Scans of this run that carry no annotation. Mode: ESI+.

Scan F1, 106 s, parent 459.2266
215.1380 [100]
116.0694 [39]
72.0825 [16]
136.0746 [14]
182.0804 [13]
181.0965 [8]
70.0672 [8]
459.2282 [8]
162.0694 [4]
119.0465 [4]
173.1290 [3]
202.0735 [3]
261.0890 [3]
165.0521 [3]
148.0803 [2]
209.0994 [2]
328.1096 [2]

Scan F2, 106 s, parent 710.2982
224.0790 [100]
355.1612 [78]
356.1226 [44]
116.0714 [29]
240.0974 [24]
178.0718 [20]
710.2888 [16]
356.1544 [13]
338.1345 [9]
212.0998 [8]
148.0616 [7]
129.0664 [6]
209.0908 [5]
227.1010 [5]
354.1620 [5]
181.0954 [5]
70.0676 [5]
279.1295 [4]

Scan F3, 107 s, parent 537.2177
182.0793 [100]
356.1418 [82]
209.0931 [67]
136.0736 [63]
181.0964 [60]
148.0600 [45]
338.1302 [23]
70.0672 [21]
298.1350 [19]
240.0842 [19]
84.0445 [16]
519.1678 [16]
320.1296 [15]
320.1113 [13]
116.0692 [13]
119.0491 [11]
453.2169 [11]
215.1364 [10]

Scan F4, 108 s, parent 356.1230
178.0719 [100]
224.0777 [61]
181.0974 [35]
70.0664 [30]
135.0286 [19]
209.0911 [17]
84.0449 [17]
161.0462 [12]
148.0612 [8]
134.0343 [5]
164.0566 [4]
130.0494 [4]
338.1296 [4]
245.1117 [4]
102.0546 [3]
136.0518 [3]
116.0704 [2]

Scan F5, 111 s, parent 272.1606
70.0677 [100]
173.0908 [91]
116.0714 [69]
72.0828 [42]
127.0845 [29]
215.1396 [15]
186.0882 [14]
55.0574 [12]
158.0811 [11]
155.0834 [10]
175.1200 [8]
141.0216 [7]
227.1434 [6]
254.1411 [6]
184.0702 [6]
226.1197 [6]
98.0984 [5]
168.0761 [5]

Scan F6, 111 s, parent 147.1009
55.0559 [100]
57.0367 [48]
131.0638 [24]
65.0416 [23]
83.0470 [17]
132.0712 [16]
70.9586 [14]
87.0438 [13]
84.0823 [13]
72.9389 [12]
53.0471 [10]
73.0646 [10]
91.0552 [4]
53.0399 [3]

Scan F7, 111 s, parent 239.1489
73.0666 [100]
55.0572 [76]
57.0361 [33]
147.1012 [32]
75.0458 [12]
149.1102 [7]
133.0730 [6]
128.0699 [4]
53.0407 [4]
175.0921 [4]
221.1224 [3]
95.0595 [3]
110.0597 [2]
91.0551 [2]
165.0965 [2]
193.0949 [2]
119.0497 [2]
82.0670 [2]

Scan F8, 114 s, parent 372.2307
173.0913 [100]
174.0948 [72]
70.0673 [52]
72.0828 [35]
171.1479 [18]
172.1498 [17]
209.1268 [15]
267.9977 [11]
71.0719 [7]
73.0854 [7]
251.9651 [7]
73.0469 [4]
356.0666 [4]
55.0581 [4]
199.1425 [4]
208.0363 [3]
313.1321 [3]
110.0721 [3]

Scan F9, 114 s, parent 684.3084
310.1261 [100]
328.1374 [45]
292.1190 [34]
684.3133 [18]
264.1230 [14]
166.0834 [10]
336.1597 [10]
458.1787 [6]
282.1392 [6]
246.1159 [6]
178.0905 [5]
120.0804 [5]
369.1298 [5]
173.1312 [4]
155.0884 [4]
409.1996 [3]
209.0954 [3]
381.2212 [3]

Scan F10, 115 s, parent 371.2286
173.0907 [100]
70.0672 [49]
72.0820 [25]
171.1475 [20]
266.9961 [10]
199.1382 [6]
250.9691 [5]
73.0490 [3]
55.0580 [3]
355.0610 [3]
248.9903 [3]

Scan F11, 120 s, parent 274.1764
86.0976 [100]
242.0790 [38]
157.1332 [33]
243.0867 [24]
274.1750 [19]
72.0827 [16]
201.0441 [13]
152.0590 [12]
161.0872 [11]
166.0681 [11]
214.0916 [10]
225.0747 [10]
180.0816 [10]
228.1019 [8]
70.0684 [7]
130.0863 [7]
198.0976 [6]
156.0861 [6]

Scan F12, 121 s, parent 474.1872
166.0849 [100]
120.0802 [75]
181.0464 [14]
456.1312 [12]
132.0789 [12]
152.0725 [10]
103.0551 [10]
309.1091 [10]
131.0497 [9]
158.0715 [8]
309.0927 [7]
224.0797 [7]
149.0631 [6]
263.0983 [6]
242.1864 [5]
291.0963 [5]
224.0953 [5]
178.0826 [5]

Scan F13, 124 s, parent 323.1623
178.0860 [100]
161.0583 [54]
323.1632 [27]
143.0475 [17]
176.0728 [15]
115.0541 [14]
260.1390 [13]
305.1590 [11]
190.0990 [9]
160.0757 [8]
132.0801 [7]
120.0802 [6]
242.1292 [6]
133.0653 [5]
110.0705 [5]
162.1022 [4]
70.0659 [4]
287.1413 [4]

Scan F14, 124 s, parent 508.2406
508.2407 [100]
169.0965 [16]
182.0821 [14]
340.1510 [13]
490.2381 [12]
239.1033 [10]
490.2171 [10]
136.0761 [10]
70.0678 [10]
141.1021 [9]
327.1729 [8]
393.1830 [8]
270.1511 [6]
212.1047 [5]
193.0990 [5]
253.1256 [4]
137.0750 [4]
159.0750 [4]

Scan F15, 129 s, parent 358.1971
245.1103 [100]
70.0672 [67]
183.1453 [28]
211.1412 [14]
86.0958 [12]
261.1432 [7]
148.0659 [6]
130.0490 [6]
69.0736 [4]
155.0781 [4]
201.0959 [4]
196.0742 [3]
84.0831 [3]
159.0761 [3]
212.0643 [3]
199.1113 [3]
341.1161 [2]
340.1108 [2]

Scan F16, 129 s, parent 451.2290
451.2262 [100]
156.0760 [29]
110.0704 [17]
252.1289 [9]
171.1099 [8]
269.1561 [8]
70.0652 [6]
86.0982 [5]
415.1130 [4]
199.1066 [4]
433.2107 [4]
181.0898 [4]
405.2296 [4]
145.0996 [4]
292.1412 [4]
354.1736 [4]
167.0778 [3]
252.0618 [3]

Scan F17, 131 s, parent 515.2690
316.1859 [100]
199.1101 [28]
498.1332 [22]
171.1103 [21]
219.1319 [18]
70.0665 [17]
201.1242 [10]
455.1251 [9]
497.1791 [8]
498.1046 [7]
217.1172 [7]
412.1891 [6]
269.1264 [6]
479.2082 [5]
203.0928 [5]
226.1216 [5]
173.0912 [4]
270.1100 [4]

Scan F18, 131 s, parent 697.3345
456.2290 [100]
328.1031 [33]
455.2261 [31]
226.1169 [28]
340.1617 [27]
341.1698 [25]
582.2952 [25]
507.1409 [19]
244.1220 [18]
581.2835 [18]
580.2479 [17]
475.1604 [15]
288.1175 [14]
285.0888 [13]
455.2455 [12]
354.2093 [12]
213.1237 [12]
355.1594 [11]

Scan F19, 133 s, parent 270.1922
211.1429 [100]
183.1481 [98]
270.1907 [56]
98.0609 [55]
166.1215 [45]
138.1274 [41]
253.1655 [28]
86.0976 [17]
70.0671 [16]
141.1016 [15]
85.0411 [15]
71.0512 [9]
182.1635 [8]
210.1585 [8]
96.0819 [8]
69.0721 [8]
225.1702 [7]
113.1073 [7]

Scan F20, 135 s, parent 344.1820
70.0670 [100]
199.1067 [49]
227.0993 [35]
344.1832 [33]
231.0936 [28]
229.1240 [23]
183.1123 [21]
128.0690 [15]
326.1885 [10]
72.0834 [10]
216.1433 [9]
84.0466 [8]
152.0842 [6]
149.0677 [6]
238.0316 [6]
180.0786 [6]
245.1200 [5]
137.0521 [5]

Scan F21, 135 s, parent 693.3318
693.3251 [100]
491.1945 [31]
604.2673 [17]
604.2935 [12]
576.2901 [12]
377.1587 [11]
676.3006 [10]
463.2073 [8]
446.1846 [6]
349.1607 [5]
252.1080 [4]
110.0719 [4]
675.3112 [3]
492.1883 [3]
454.2343 [3]
207.0861 [2]
474.1573 [2]
347.1691 [2]

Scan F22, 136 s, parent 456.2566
456.2556 [100]
219.1364 [49]
132.1038 [13]
244.1294 [12]
173.1255 [10]
86.0995 [9]
175.1148 [8]
112.0870 [5]
130.0471 [5]
60.0469 [5]
158.0878 [4]
254.1457 [3]
439.2072 [3]
241.1116 [3]
420.2018 [3]
222.0722 [3]
201.1212 [3]
356.1202 [3]

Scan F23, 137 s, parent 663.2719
297.1213 [100]
482.1985 [96]
663.2632 [82]
367.1645 [31]
425.1892 [29]
314.1429 [28]
349.1500 [27]
240.0979 [24]
425.1696 [22]
465.1688 [19]
169.0626 [19]
420.1502 [16]
280.0906 [16]
186.0877 [14]
646.2514 [14]
645.2851 [13]
600.2260 [12]
465.1876 [12]

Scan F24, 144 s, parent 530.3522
229.1548 [100]
70.0672 [14]
213.1572 [10]
185.1639 [8]
302.2121 [8]
116.0715 [5]
86.0978 [4]
183.1515 [2]

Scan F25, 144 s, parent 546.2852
546.2874 [100]
453.2470 [80]
471.2464 [42]
443.2585 [32]
315.1671 [21]
372.1877 [17]
344.1832 [16]
129.1015 [16]
287.1701 [16]
198.0887 [16]
208.1104 [15]
269.1648 [15]
229.1548 [15]
425.2402 [13]
72.0828 [13]
327.1661 [12]
528.2399 [12]
354.1823 [11]

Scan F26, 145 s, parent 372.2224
372.2228 [100]
268.0007 [23]
175.1182 [23]
170.1161 [21]
72.0832 [18]
70.0682 [12]
251.9742 [10]
249.9926 [9]
266.9901 [9]
130.0883 [9]
152.1041 [9]
158.0913 [9]
99.0458 [8]
354.2128 [8]
229.1542 [7]
356.0659 [7]
354.1756 [7]
73.0493 [7]

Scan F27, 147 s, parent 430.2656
203.1381 [100]
132.1010 [52]
274.1074 [52]
229.1570 [40]
216.0954 [27]
169.0925 [20]
157.1281 [18]
228.1234 [16]
174.0907 [16]
219.0757 [14]
211.1094 [13]
274.1275 [12]
70.0669 [12]
143.1217 [12]
296.1266 [11]
412.1078 [11]
86.0965 [9]
220.0935 [9]

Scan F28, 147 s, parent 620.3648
392.2171 [100]
166.0546 [34]
199.1830 [26]
229.1518 [26]
279.1372 [19]
215.1401 [13]
227.1780 [13]
330.2040 [12]
414.1858 [11]
86.0983 [10]
556.1110 [7]
74.0230 [6]
189.1217 [6]
432.2139 [6]
372.0963 [5]
342.1033 [5]
116.0747 [5]
602.2465 [5]

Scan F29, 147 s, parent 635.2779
229.1549 [100]
581.2680 [36]
132.0988 [35]
294.0188 [32]
423.0490 [31]
279.1220 [25]
215.1386 [22]
427.0613 [16]
294.0019 [13]
116.0687 [12]
86.0976 [11]
244.1193 [9]
116.0777 [8]
275.0872 [6]
242.1569 [6]
225.1246 [6]
158.0939 [5]
84.0463 [3]

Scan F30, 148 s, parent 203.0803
86.0982 [100]
72.0824 [56]
132.1011 [54]
55.0578 [24]
160.0727 [12]
203.0767 [11]
117.0559 [10]
142.0654 [8]
131.0647 [7]
132.0789 [5]
185.1105 [5]
128.0568 [5]
69.0002 [4]
145.0772 [4]
140.0509 [4]
77.0408 [4]
174.0818 [4]
130.0605 [4]

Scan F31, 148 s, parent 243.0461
197.1288 [100]
151.1252 [56]
83.0610 [30]
129.0652 [11]
179.0675 [10]
169.0777 [10]
69.0689 [8]
56.0514 [8]
225.1280 [8]
70.0667 [7]
169.0421 [7]
86.0997 [6]
116.0710 [4]
112.0753 [4]
110.0660 [4]
97.0786 [4]
79.0600 [3]
72.0884 [3]

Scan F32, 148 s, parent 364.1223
347.1013 [100]
304.0932 [60]
364.1181 [33]
347.0787 [26]
346.1465 [23]
176.0645 [21]
150.0531 [19]
229.0859 [18]
276.0914 [17]
70.0665 [16]
195.0819 [15]
276.1594 [14]
346.0848 [13]
205.0831 [12]
187.0848 [12]
205.0963 [10]
347.1495 [10]
178.0545 [9]

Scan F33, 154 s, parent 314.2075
72.0822 [100]
171.1486 [60]
116.0711 [58]
70.0667 [37]
55.0571 [16]
199.1434 [14]
215.1412 [5]
140.0707 [3]
296.1084 [2]

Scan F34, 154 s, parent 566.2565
566.2562 [100]
271.1031 [13]
110.0710 [11]
253.0885 [7]
433.2094 [5]
433.2294 [5]
548.2445 [5]
229.1583 [3]
405.2223 [3]
405.2474 [2]
86.0947 [2]
451.2449 [2]
156.0713 [2]
281.0847 [2]
261.0798 [2]
404.2371 [1]
215.1255 [1]
201.1193 [1]

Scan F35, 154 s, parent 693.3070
693.3058 [100]
245.1106 [12]
449.2002 [10]
332.1446 [6]
233.1278 [4]
362.1710 [3]
530.2510 [3]
268.1310 [3]
639.2733 [3]
136.0755 [2]
344.1609 [2]
403.1977 [2]
314.1303 [2]
286.1363 [2]
413.1849 [2]
431.1638 [2]
70.0647 [2]
261.1230 [2]

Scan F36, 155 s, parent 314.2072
72.0822 [100]
171.1489 [60]
116.0705 [59]
70.0667 [39]
199.1437 [17]
55.0569 [16]
215.1376 [7]
57.0582 [2]

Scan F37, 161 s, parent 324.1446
324.1434 [100]
162.0905 [71]
234.1078 [26]
130.0645 [12]
70.0666 [10]
120.0780 [10]
195.0865 [7]
175.0987 [5]
181.0946 [5]
122.0701 [4]
224.1174 [4]
150.0660 [3]
132.0816 [3]
110.0695 [3]
306.1263 [3]
103.0548 [3]
84.0443 [3]
170.0587 [3]

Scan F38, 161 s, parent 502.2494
173.0900 [100]
201.1217 [81]
229.1129 [47]
274.1457 [30]
410.0954 [27]
244.1228 [19]
253.1356 [17]
70.0681 [17]
251.1359 [15]
156.1013 [14]
353.1469 [14]
502.2437 [13]
274.1660 [12]
235.1156 [11]
254.1287 [10]
125.0688 [9]
302.1619 [8]
86.0954 [8]

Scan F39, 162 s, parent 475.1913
475.1854 [100]
156.0758 [38]
457.1864 [29]
225.0970 [26]
164.0834 [20]
384.1636 [19]
110.0732 [14]
235.0821 [12]
208.0710 [11]
378.1327 [11]
360.1740 [10]
253.0901 [9]
207.0909 [8]
440.1624 [8]
235.0985 [8]
310.1096 [7]
458.1622 [7]
292.1014 [5]

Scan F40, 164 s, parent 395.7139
136.0746 [100]
130.0519 [77]
308.6801 [59]
187.1046 [47]
197.1047 [45]
91.0536 [43]
70.0679 [39]
84.0469 [33]
147.0725 [33]
127.0862 [33]
385.2406 [27]
252.1470 [26]
377.1857 [23]
142.0897 [22]
204.1420 [21]
148.0716 [20]
243.1515 [20]
119.0455 [19]

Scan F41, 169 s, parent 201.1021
130.0666 [100]
128.0540 [36]
158.0582 [27]
153.1368 [15]
140.0491 [13]
87.0424 [12]
127.0362 [12]
115.0570 [9]
103.0558 [8]
91.0567 [8]
86.0963 [7]
174.9999 [7]
70.0669 [7]
72.9457 [5]
53.0427 [4]
77.0379 [4]
83.0517 [2]
56.9708 [2]

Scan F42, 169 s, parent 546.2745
318.1736 [100]
546.2681 [83]
187.0746 [66]
159.0805 [46]
229.1481 [40]
141.0658 [26]
317.1252 [23]
474.1104 [22]
70.0672 [21]
229.1620 [20]
318.1461 [18]
243.1311 [18]
132.1037 [15]
183.1102 [15]
245.1151 [14]
86.0996 [13]
189.1256 [12]
124.0390 [11]

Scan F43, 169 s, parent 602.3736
374.2262 [100]
229.1527 [82]
199.1786 [72]
227.1756 [62]
374.1543 [18]
86.0969 [18]
261.1496 [18]
374.0855 [12]
70.0678 [11]
356.2215 [7]
324.0869 [4]
259.1224 [4]
374.1832 [4]
238.0333 [3]
148.0608 [3]
116.0698 [3]
398.1400 [3]
378.0793 [3]

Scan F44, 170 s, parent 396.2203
156.0786 [100]
110.0695 [80]
396.2237 [54]
136.0742 [48]
255.1494 [47]
360.1406 [26]
72.0827 [24]
120.0796 [21]
251.1511 [14]
277.1218 [13]
255.1299 [12]
249.1187 [12]
249.1566 [12]
378.1477 [12]
237.1335 [12]
189.1055 [10]
168.1039 [10]
231.1111 [9]

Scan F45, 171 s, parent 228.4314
70.0670 [100]
84.0448 [13]
72.0843 [13]
182.0804 [8]
183.1187 [7]
138.0875 [5]
128.0422 [5]
86.0982 [5]
116.0654 [4]
82.0653 [4]
56.0522 [3]
77.0365 [3]
167.0760 [3]
164.0719 [3]
91.0573 [3]
65.0395 [3]
108.0819 [3]
55.9321 [2]

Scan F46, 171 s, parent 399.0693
208.9885 [100]
315.1396 [43]
201.1199 [40]
190.9758 [37]
381.1935 [36]
144.9950 [32]
236.9876 [31]
229.1498 [28]
120.0777 [23]
363.1792 [20]
336.1611 [20]
193.9665 [19]
240.0805 [17]
70.0644 [12]
175.0026 [11]
130.0840 [9]
122.0668 [9]
267.1208 [9]

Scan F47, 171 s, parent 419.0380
208.9878 [100]
236.9779 [78]
229.1480 [73]
322.1387 [62]
183.1123 [47]
149.0213 [39]
191.1025 [38]
84.0475 [38]
70.0667 [37]
329.0728 [33]
190.9797 [32]
162.0514 [29]
356.1443 [26]
255.0573 [22]
143.1250 [22]
235.9817 [21]
117.0589 [20]
150.9508 [17]

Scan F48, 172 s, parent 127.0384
127.0365 [100]
53.0402 [18]
109.0265 [13]
55.0202 [6]
68.9969 [5]
81.0339 [5]
71.0127 [5]
50.0174 [3]
67.0196 [3]
51.0241 [2]
53.0076 [2]
63.0250 [1]
51.0319 [1]
62.0125 [1]

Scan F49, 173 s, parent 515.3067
229.1535 [100]
287.1620 [81]
128.0716 [28]
261.0624 [25]
144.1005 [18]
333.0713 [15]
72.0824 [13]
157.0974 [13]
335.1370 [13]
498.1872 [10]
341.1563 [9]
196.0794 [8]
470.2425 [8]
256.1598 [8]
241.1490 [7]
240.1179 [7]
384.1152 [7]
70.0692 [7]

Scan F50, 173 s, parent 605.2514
605.2432 [100]
203.1024 [96]
587.2357 [30]
366.1737 [23]
240.1001 [15]
136.0748 [11]
120.0782 [9]
212.0933 [9]
70.0651 [6]
406.2206 [6]
403.1467 [6]
379.1617 [6]
377.1364 [6]
129.0664 [5]
366.1926 [4]
145.0606 [4]
244.1387 [3]
543.1852 [2]

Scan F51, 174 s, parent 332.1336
187.1073 [100]
72.0822 [34]
142.0851 [31]
127.0869 [15]
215.1022 [12]
169.0958 [11]
170.0804 [6]
88.0411 [6]
55.0573 [5]
82.0655 [5]
128.0693 [5]
70.0309 [4]
135.0431 [3]
152.0680 [3]
124.0743 [3]
145.0497 [3]
85.0277 [3]
217.1518 [3]

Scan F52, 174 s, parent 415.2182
144.1014 [100]
189.1230 [30]
300.1546 [30]
226.1201 [9]
227.0985 [8]
208.0931 [7]
272.1572 [7]
415.2150 [7]
225.1252 [6]
116.0692 [6]
84.0440 [6]
70.0686 [5]
316.1843 [5]
98.0982 [4]
183.1476 [4]
241.0700 [3]
211.1448 [3]
209.0918 [3]

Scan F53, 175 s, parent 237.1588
237.1584 [100]
151.1218 [76]
109.0749 [11]
149.1063 [7]
110.0835 [6]
135.0922 [4]
87.0454 [4]
163.1210 [4]
134.0921 [3]
95.0591 [3]
150.1143 [2]
146.9729 [2]
56.9676 [2]
70.0661 [2]
123.0880 [2]
164.9804 [2]
122.0867 [2]

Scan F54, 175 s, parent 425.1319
261.0644 [100]
191.0229 [85]
189.0079 [35]
333.0853 [33]
263.0439 [29]
131.0026 [29]
98.9768 [14]
189.0440 [12]
167.1157 [11]
389.1664 [10]
143.0025 [9]
203.9770 [6]
120.0843 [6]
407.2010 [5]
196.0991 [5]
157.9635 [5]
261.0234 [4]
173.0486 [4]

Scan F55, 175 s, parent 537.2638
537.2621 [100]
335.1720 [49]
110.0725 [18]
519.2419 [16]
340.1559 [16]
404.1794 [9]
203.1013 [9]
235.1180 [8]
274.1329 [8]
70.0673 [6]
229.1587 [6]
317.1682 [5]
493.2603 [5]
322.1600 [5]
220.1060 [4]
198.1121 [4]
519.2114 [4]
229.1400 [4]

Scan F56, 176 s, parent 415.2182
144.1013 [100]
231.0982 [29]
189.1243 [28]
300.1583 [25]
70.0672 [17]
272.1605 [12]
415.2217 [9]
208.0932 [8]
225.1243 [8]
283.0070 [7]
98.0959 [5]
157.1369 [5]
86.0979 [5]
226.1204 [5]
84.0457 [5]
116.0696 [4]
227.1067 [4]
101.0716 [3]

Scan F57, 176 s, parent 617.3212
453.2436 [100]
403.1703 [66]
354.1835 [54]
599.2958 [48]
599.3221 [40]
510.2731 [36]
375.1768 [35]
215.1152 [30]
315.1729 [29]
159.0778 [25]
372.1920 [23]
129.1056 [23]
215.1448 [22]
471.2488 [22]
443.2603 [20]
381.2279 [20]
269.1713 [19]
369.2205 [18]

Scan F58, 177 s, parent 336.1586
173.9609 [100]
217.9888 [40]
225.1213 [38]
300.1505 [36]
237.0848 [31]
70.0672 [27]
72.0809 [23]
159.1037 [22]
237.0971 [21]
194.1208 [20]
72.9420 [20]
114.9485 [19]
158.9710 [19]
176.1106 [18]
272.1498 [18]
131.9428 [17]
167.1144 [16]
318.1264 [16]

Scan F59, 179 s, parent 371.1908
266.9974 [100]
130.0482 [56]
250.9655 [51]
355.0722 [44]
84.0435 [43]
147.0754 [38]
73.0481 [27]
197.1282 [25]
265.0234 [21]
248.9850 [18]
281.0504 [15]
86.0965 [14]
129.0631 [14]
178.9628 [10]
268.9814 [10]
206.9939 [9]
353.1790 [8]
225.1238 [8]

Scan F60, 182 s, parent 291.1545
132.0639 [100]
86.0616 [95]
245.1479 [66]
58.0678 [50]
291.1505 [27]
227.1419 [25]
199.1411 [25]
158.1169 [24]
201.1223 [18]
146.0779 [13]
203.0795 [12]
74.0620 [12]
84.0459 [11]
86.0980 [11]
104.0689 [10]
72.0811 [10]
70.0690 [8]
56.0528 [7]

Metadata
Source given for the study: vinegar
Mass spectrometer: Agilent 5977B,  TripleTOF5600
Material: commercial vinegar
Title: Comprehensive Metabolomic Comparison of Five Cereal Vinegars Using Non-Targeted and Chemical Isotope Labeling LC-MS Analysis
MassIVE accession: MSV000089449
